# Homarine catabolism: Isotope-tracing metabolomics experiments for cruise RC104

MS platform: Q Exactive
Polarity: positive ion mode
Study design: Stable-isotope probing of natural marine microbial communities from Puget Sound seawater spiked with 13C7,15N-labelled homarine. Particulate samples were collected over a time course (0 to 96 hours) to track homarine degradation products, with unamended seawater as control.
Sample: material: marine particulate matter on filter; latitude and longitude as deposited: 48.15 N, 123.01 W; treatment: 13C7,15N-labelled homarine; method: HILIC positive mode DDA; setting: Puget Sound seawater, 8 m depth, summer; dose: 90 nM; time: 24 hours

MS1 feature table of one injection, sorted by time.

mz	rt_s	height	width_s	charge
93.055	636	2.8e4	15	-
163.060	636	2.5e4	14	-
189.123	636	1.3e4	54	-
133.063	636	1.2e4	23	-
175.123	636	1.1e4	81	-
212.020	636	1.1e4	34	-
188.968	636	9.2e3	35	-
68.050	636	9.0e3	10	-
103.087	636	7.9e3	10	-
166.053	637	3.3e4	24	-
85.029	637	2.6e4	16	-
202.093	637	2.3e4	19	-
157.170	637	1.5e4	50	-
202.100	637	1.4e4	15	-
91.040	637	1.0e4	19	-
186.054	637	8.2e3	11	-
112.095	638	3.6e4	66	-
245.095	638	1.3e4	51	-
301.168	638	1.2e4	16	-
238.984	638	1.1e4	23	-
303.903	638	8.1e3	11	-
221.957	640	4.0e4	64	-
182.970	640	1.5e4	35	-
129.102	640	1.5e4	54	-
132.066	640	1.3e4	27	-
181.999	640	1.3e4	36	-
182.987	640	1.1e4	12	-
173.059	640	1.1e4	26	-
199.007	640	9.5e3	24	-
146.075	641	8.5e3	23	-
234.133	641	8.1e3	8	-
265.929	641	7.9e3	9	-
86.097	641	7.8e3	20	-
215.089	642	1.7e4	42	-
171.994	642	1.4e4	43	-
269.027	642	9.3e3	19	-
230.248	642	8.1e3	18	-
184.967	644	1.8e4	43	-
206.987	645	9.2e3	28	-
174.988	646	1.6e4	47	-
156.042	646	1.4e4	19	-
201.123	646	1.3e4	27	-
73.035	646	8.7e3	15	-
187.126	646	8.1e3	32	-
173.021	648	2.0e4	35	-
250.068	648	1.5e4	31	-
186.971	648	1.4e4	41	-
310.053	648	1.2e4	17	-
367.497	648	9.2e3	26	-
279.159	648	8.8e3	20	-
129.139	648	7.8e3	13	-
170.009	649	3.4e4	69	-
187.984	649	1.3e4	46	-
130.050	649	1.2e4	17	-
234.041	649	1.1e4	11	-
305.003	649	9.5e3	7	-
275.135	650	4.2e4	32	-
103.077	650	1.6e4	23	-
223.954	650	1.3e4	48	-
150.086	650	1.2e4	24	-
269.039	650	1.1e4	35	-
202.003	650	1.1e4	34	-
165.080	650	8.5e3	19	-
208.169	650	7.2e3	15	-
174.994	652	4.0e4	60	-
115.059	652	1.9e4	69	-
313.545	652	1.0e4	8	-
199.005	652	9.2e3	26	-
128.071	652	8.7e3	16	-
220.961	652	8.2e3	15	-
288.940	652	7.1e3	14	-
103.071	653	2.6e4	19	-
166.083	653	2.1e4	27	-
115.060	653	2.0e4	47	-
89.080	653	1.0e4	24	-
290.142	653	9.5e3	11	-
230.248	653	9.1e3	14	-
304.248	653	8.7e3	15	-
102.074	653	7.6e3	8	-
115.557	654	2.1e4	104	-
166.089	654	1.9e4	19	-
200.043	656	3.0e4	50	-
150.079	656	2.1e4	18	-
184.112	656	1.0e4	31	-
133.968	657	1.1e4	12	-
160.073	657	1.0e4	14	-
179.102	658	1.7e4	24	-
254.151	660	2.8e4	19	-
95.050	660	2.7e4	34	-
114.055	660	1.2e4	27	-
184.037	660	1.0e4	85	-
103.087	660	6.7e3	11	-
185.987	661	2.1e4	58	-
112.076	661	1.8e4	57	-
251.111	661	1.4e4	15	-
253.183	661	1.0e4	14	-
250.128	663	4.5e4	20	-
199.014	663	3.1e4	67	-
175.108	663	2.3e4	12	-
180.105	663	1.4e4	31	-
287.932	664	4.0e4	23	1
293.923	664	1.3e4	31	-
101.035	664	8.0e3	49	-
117.102	664	7.8e3	12	-
170.958	665	4.2e4	71	-
185.031	665	3.6e4	46	-
191.102	665	2.0e4	14	-
303.903	665	1.7e4	9	-
117.955	665	1.6e4	57	-
160.018	665	1.4e4	24	-
197.116	665	1.3e4	24	-
305.906	665	1.2e4	20	-
146.092	665	7.3e3	23	-
158.096	665	6.8e3	18	-
278.140	667	4.1e4	18	-
161.014	667	3.8e4	42	-
198.965	667	3.6e4	24	-
356.117	667	3.5e4	19	-
95.050	667	2.7e4	19	-
200.962	667	2.6e4	39	-
160.097	667	2.1e4	18	-
176.991	667	1.6e4	54	-
255.151	667	1.6e4	14	-
202.041	667	1.5e4	51	-
145.001	667	1.4e4	18	-
86.097	667	1.4e4	43	-
292.887	667	1.3e4	20	-
99.980	667	1.3e4	26	-
277.144	667	1.3e4	15	-
194.056	667	1.2e4	16	-
236.074	667	9.5e3	31	-
385.849	667	8.7e3	7	-
267.926	667	8.6e3	12	-
355.121	667	8.6e3	12	-
126.103	667	7.4e3	12	-
293.930	668	2.5e4	27	-
294.884	668	1.8e4	15	-
265.929	668	1.5e4	19	-
252.904	668	1.4e4	19	-
313.882	668	1.4e4	15	-
295.927	668	1.2e4	22	-
138.055	668	1.2e4	94	-
277.952	668	1.1e4	27	-
263.932	668	9.7e3	7	-
128.071	668	9.5e3	26	-
315.879	668	8.8e3	19	-
202.959	668	7.1e3	11	-
291.933	669	2.6e4	19	-
301.906	669	2.1e4	23	-
332.075	669	1.7e4	37	-
296.882	669	1.6e4	11	-
80.948	669	1.4e4	52	-
88.113	669	9.9e3	19	-
157.938	669	9.4e3	22	-
307.904	669	9.1e3	14	-
186.185	669	8.8e3	18	-
303.909	669	8.3e3	14	-
186.027	671	3.8e4	46	-
142.007	671	3.4e4	24	-
161.063	671	2.6e4	16	-
250.906	671	1.6e4	26	-
310.862	671	1.4e4	9	-
275.955	671	1.0e4	22	-
141.113	671	7.9e3	11	-
243.207	671	7.5e3	15	-
83.038	671	7.4e3	16	-
218.138	672	3.0e4	25	-
259.986	672	2.3e4	15	-
257.989	672	2.2e4	8	-
232.940	672	1.6e4	9	-
217.118	672	1.4e4	15	-
214.942	672	1.3e4	15	-
256.987	672	1.2e4	5	-
256.263	672	1.0e4	75	-
241.024	672	9.7e3	7	-
234.185	672	9.6e3	85	-
214.974	673	3.5e4	7	-
127.073	673	3.0e4	228	-
175.071	673	2.7e4	12	-
242.020	673	2.2e4	14	-
146.081	673	2.2e4	33	-
286.976	673	1.8e4	7	-
139.972	673	1.3e4	5	-
242.987	673	1.2e4	15	-
211.052	673	1.0e4	17	-
259.129	673	9.4e3	8	-
179.162	673	9.4e3	16	-
304.248	673	8.2e3	17	-
220.118	675	3.0e4	28	-
203.139	675	2.1e4	23	-
219.134	675	1.6e4	23	-
180.999	675	1.6e4	5	-
148.004	675	1.3e4	15	-
230.247	675	9.1e3	14	-
206.102	676	4.3e4	28	-
180.073	676	3.3e4	20	-
140.004	676	2.1e4	15	-
230.079	676	1.9e4	17	-
143.154	676	1.8e4	62	-
168.025	676	1.1e4	49	-
